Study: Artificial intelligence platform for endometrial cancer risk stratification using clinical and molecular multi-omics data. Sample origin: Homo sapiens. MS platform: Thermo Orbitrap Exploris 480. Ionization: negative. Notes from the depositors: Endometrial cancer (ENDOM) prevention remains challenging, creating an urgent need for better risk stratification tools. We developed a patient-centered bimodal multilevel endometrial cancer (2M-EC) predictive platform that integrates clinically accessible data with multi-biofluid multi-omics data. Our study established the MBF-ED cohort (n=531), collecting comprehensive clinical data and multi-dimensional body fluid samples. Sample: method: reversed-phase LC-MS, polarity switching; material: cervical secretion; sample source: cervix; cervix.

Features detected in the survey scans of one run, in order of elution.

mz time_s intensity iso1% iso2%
236.869 645 5.2e5 - -
237.867 645 5.0e5 - -
449.131 645 4.9e5 - -
214.846 645 4.7e5 - -
340.000 645 4.4e5 - -
461.131 645 4.1e5 - -
158.987 645 4.0e5 - -
233.870 645 3.8e5 - -
266.018 645 3.4e5 - -
238.869 645 3.2e5 - -
350.125 645 3.1e5 - -
607.260 645 2.9e5 - -
184.859 645 2.8e5 - -
428.972 645 2.8e5 - -
468.136 645 2.2e5 - -
239.085 646 2.3e6 22 -
121.029 646 1.9e6 - -
679.151 646 1.7e6 - -
300.039 646 1.4e6 - -
817.160 646 1.3e6 - -
216.854 646 1.3e6 - -
135.895 646 1.2e6 - -
781.089 646 1.1e6 - -
458.061 646 9.1e5 - -
203.878 646 8.0e5 - -
201.859 646 7.7e5 - -
239.868 646 7.5e5 - -
246.075 646 7.3e5 - -
369.005 646 6.9e5 - -
177.908 646 6.9e5 - -
79.957 646 6.4e5 - -
211.850 646 6.3e5 - -
341.999 646 5.6e5 - -
225.070 646 5.2e5 - -
132.900 646 5.0e5 - -
300.004 646 5.0e5 - -
225.059 646 4.8e5 - -
231.059 646 4.7e5 - -
239.076 646 4.6e5 - -
201.905 646 4.6e5 - -
246.824 646 4.4e5 - -
213.012 646 4.4e5 - -
194.883 646 4.3e5 - -
87.009 646 4.2e5 - -
198.864 646 4.1e5 - -
241.870 646 3.9e5 - -
243.824 646 3.4e5 - -
137.892 646 3.3e5 - -
129.019 646 3.1e5 - -
118.900 646 3.0e5 - -
244.823 646 2.9e5 - -
240.083 646 2.9e5 - -
115.004 646 2.8e5 - -
159.885 646 2.8e5 - -
145.919 646 2.7e5 - -
188.982 646 2.6e5 - -
217.854 646 2.6e5 - -
152.887 646 2.3e5 - -
235.868 646 2.2e5 - -
348.001 646 2.7e6 - -
191.020 646 2.7e6 - -
347.003 646 1.5e6 - -
241.072 646 1.3e6 18 -
497.167 646 1.3e6 25 -
320.062 646 1.2e6 - -
302.052 646 1.2e6 - -
252.699 646 1.0e6 39 -
215.012 646 9.9e5 56 -
128.035 646 7.5e5 - -
332.174 646 6.7e5 - -
348.998 646 5.7e5 - -
352.997 646 5.6e5 - -
111.009 646 5.5e5 - -
351.997 646 5.5e5 - -
124.007 646 5.3e5 - -
240.051 646 5.3e5 - -
154.966 646 5.1e5 - -
378.735 646 4.9e5 - -
231.944 646 4.6e5 - -
88.004 646 4.0e5 - -
165.019 646 3.9e5 - -
346.056 646 3.5e5 - -
429.216 646 3.2e5 - -
803.072 646 3.0e5 - -
325.165 646 2.8e5 - -
110.025 646 2.7e5 - -
72.993 646 2.6e5 - -
302.533 646 2.6e5 - -
483.152 646 2.4e5 - -
242.906 646 2.3e5 - -
240.825 646 2.3e5 - -
291.083 647 2.5e6 13 -
390.041 647 1.4e6 27 -
301.217 647 1.2e6 19 -
568.606 647 1.2e6 65 -
181.938 647 9.5e5 - -
467.066 647 8.9e5 - -
288.897 647 8.0e5 - -
377.034 647 7.4e5 24 -
485.282 647 7.0e5 26 -
342.044 647 6.3e5 - -
172.998 647 5.8e5 - -
403.556 647 5.6e5 - -
313.065 647 5.6e5 - -
303.233 647 5.5e5 - -
113.024 647 5.3e5 - -
255.088 647 4.5e5 - -
119.947 647 4.3e5 - -
323.029 647 4.0e5 - -
489.055 647 4.0e5 - -
196.885 647 3.8e5 - -
368.985 647 3.8e5 - -
565.048 647 3.7e5 - -
161.886 647 3.7e5 - -
311.042 647 3.5e5 - -
249.077 647 3.4e5 - -
175.025 647 3.4e5 - -
519.149 647 3.2e5 - -
171.499 647 3.1e5 - -
85.029 647 3.0e5 - -
342.998 647 3.0e5 - -
540.053 647 3.0e5 - -
383.189 647 2.9e5 - -
187.097 647 2.8e5 - -
593.479 647 2.7e5 - -
78.959 648 1.7e6 - -
344.006 648 1.6e6 - -
601.009 648 1.1e6 19 -
405.387 648 8.3e5 - -
325.520 648 6.1e5 - -
369.983 648 6.1e5 - -
482.961 648 4.5e5 - -
172.890 648 3.9e5 - -
216.012 648 3.8e5 - -
397.226 648 3.6e5 - -
579.597 648 3.6e5 - -
802.560 648 3.4e5 - -
335.047 648 2.8e5 - -
442.018 648 2.7e5 - -
464.315 648 2.7e5 - -
158.886 648 2.4e5 - -
187.889 648 2.3e5 - -
527.970 648 2.4e6 13 -
112.986 648 2.3e6 - -
254.917 648 1.5e6 - -
98.956 648 1.1e6 - -
300.000 648 9.0e5 - -
243.953 648 8.7e5 - -
622.990 648 8.1e5 - -
271.907 648 6.4e5 - -
216.909 648 6.0e5 - -
269.212 648 5.7e5 - -
271.228 648 5.5e5 - -
194.906 648 5.3e5 - -
322.904 648 4.3e5 - -
313.239 648 3.7e5 - -
508.340 648 3.2e5 - -
582.377 648 3.2e5 - -
299.259 648 3.2e5 - -
196.879 648 2.9e5 - -
162.888 648 2.8e5 - -
546.283 648 2.7e5 - -
161.890 648 2.6e5 - -
504.943 648 2.5e5 - -
306.076 648 2.5e5 - -
186.929 649 2.4e6 - -
549.952 649 1.2e6 11 -
282.252 649 9.4e5 - -
816.576 649 9.2e5 46 -
260.873 649 7.8e5 - -
336.920 649 5.3e5 - -
365.988 649 5.2e5 - -
185.911 649 4.5e5 - -
238.891 649 4.5e5 - -
164.889 649 4.5e5 - -
417.017 649 3.6e5 - -
520.268 649 3.1e5 - -
344.979 649 3.0e5 - -
262.976 649 3.0e5 - -
365.267 649 2.9e5 - -
328.860 649 2.6e5 - -
98.964 649 2.5e5 - -
118.942 649 2.4e5 - -
194.988 649 2.4e5 - -
617.939 649 2.4e5 - -
426.982 649 2.2e5 - -
164.947 649 2.2e5 - -
268.933 650 1.6e6 - -
129.976 650 9.6e5 - -
544.266 650 6.7e5 28 -
350.935 650 6.5e5 - -
276.992 650 6.1e5 - -
358.995 650 5.4e5 - -
178.963 650 4.9e5 - -
440.998 650 3.6e5 - -
141.009 650 3.3e5 - -
418.923 650 3.0e5 - -
168.003 650 2.6e5 - -
282.948 650 2.2e6 - -
364.950 650 7.0e5 - -
209.004 650 5.0e5 - -
318.980 650 4.0e5 - -
432.938 650 3.8e5 - -
446.953 650 3.5e5 - -
558.900 650 2.9e5 - -
468.970 650 2.3e5 - -
291.007 651 1.2e6 9 -
448.005 651 5.1e5 - -
482.986 651 3.3e5 - -
337.236 651 3.3e5 - -
414.998 651 3.3e5 - -
631.955 651 2.4e5 - -
480.310 652 9.0e5 36 -
297.243 652 8.6e5 - -
554.346 652 8.1e5 32 -
332.995 652 7.9e5 12 -
295.228 652 7.7e5 - -
311.223 652 3.9e5 - -
293.212 652 3.0e5 - -
198.905 652 2.5e5 - -
309.207 652 2.2e5 - -
101.061 652 1.7e6 - -
141.024 652 3.5e5 - -
265.008 652 3.0e5 - -
202.903 652 2.7e5 - -
112.052 652 2.7e5 - -
78.959 653 1.2e6 - -
87.045 653 4.6e5 - -
497.002 653 4.6e5 - -
143.021 653 4.2e5 - -
141.010 653 3.9e5 - -
141.010 653 3.6e5 - -
287.952 653 2.4e5 - -
250.992 653 2.3e5 - -
373.010 654 1.1e6 11 -
347.012 654 9.7e5 9 -
73.029 654 5.9e5 - -
455.013 654 5.4e5 13 -
274.976 654 5.3e5 - -
429.014 654 4.3e5 - -
141.053 654 4.2e5 - -
356.979 654 4.0e5 - -
98.972 654 2.9e5 - -
88.988 654 5.3e5 - -
511.017 654 3.7e5 - -
342.963 654 2.6e5 - -
579.003 654 2.3e5 - -
96.970 655 1.3e6 - -
204.904 655 3.5e5 - -
537.016 655 2.6e5 - -
73.029 656 4.9e5 - -
141.010 656 2.7e5 - -
263.475 656 2.5e5 - -
99.006 657 3.8e5 - -
74.025 657 2.6e6 - -
116.921 657 6.5e5 - -
325.017 657 4.3e5 - -
243.013 657 2.2e5 - -
161.010 658 6.7e5 - -
447.035 658 5.8e5 26 -
72.009 658 3.6e5 - -
269.013 658 3.5e5 17 -
433.019 658 2.8e5 - -
159.015 658 2.5e5 - -
351.016 658 2.4e5 - -
283.028 659 2.4e6 18 15
187.010 659 1.4e6 11 17
407.020 659 2.8e5 - -
365.031 659 9.6e5 23 17
441.017 659 4.9e5 - -
408.981 659 2.7e5 - -
523.021 659 2.7e5 29 -
326.978 659 2.5e5 - -
220.996 660 2.0e6 - -
300.010 660 8.4e5 24 -
448.996 660 7.5e5 17 -
143.991 660 6.5e5 - -
176.988 660 5.9e5 - -
382.012 660 5.5e5 - -
276.931 660 4.2e5 - -
194.928 660 3.4e5 - -
189.980 660 2.7e5 - -
483.004 660 2.6e5 - -
224.993 660 2.5e5 - -
188.972 660 2.5e5 - -
703.004 660 2.4e5 - -
74.025 661 2.7e6 - -
359.014 661 1.7e6 23 17
456.995 661 1.4e6 10 -
284.990 661 1.0e6 - -
366.993 661 7.6e5 - -
360.976 661 6.3e5 - -
442.979 661 3.0e5 - -
524.982 661 2.7e5 - -
613.002 661 2.5e5 - -
96.970 661 1.1e6 - -
231.978 661 1.0e6 8 -
334.977 661 6.6e5 - -
238.969 661 3.3e5 - -
378.985 661 2.4e5 - -
235.973 662 1.5e6 6 9
538.998 662 8.6e5 16 -
621.001 662 4.6e5 - -
316.979 662 4.1e5 - -
464.015 662 3.3e5 - -
614.984 662 2.2e5 - -
627.018 663 4.2e5 23 -
392.964 663 2.9e5 29 39
398.982 663 2.8e5 34 -
219.977 663 2.6e5 - -
115.076 663 6.4e5 - -
156.991 664 3.8e5 - -
530.999 664 3.7e5 - -
89.024 665 2.1e6 - -
112.986 665 6.1e5 - -
95.025 667 2.2e5 - -
141.021 673 5.0e5 - -
116.972 673 5.0e5 - -
103.040 675 6.9e5 6 -
101.061 675 8.3e5 - -
89.024 677 2.7e6 - -
96.960 679 1.7e6 - -
116.972 685 6.3e5 - -
96.960 688 1.9e6 - -
96.970 689 1.1e6 - -
101.061 689 7.5e5 - -
89.024 690 2.8e6 - -
96.960 694 2.0e6 - -
96.970 695 1.2e6 - -
78.959 702 7.1e5 - -
127.002 703 5.2e5 - -
73.029 706 3.3e5 - -
78.959 708 7.2e5 - -
78.959 714 7.6e5 - -
74.025 718 1.5e6 - -
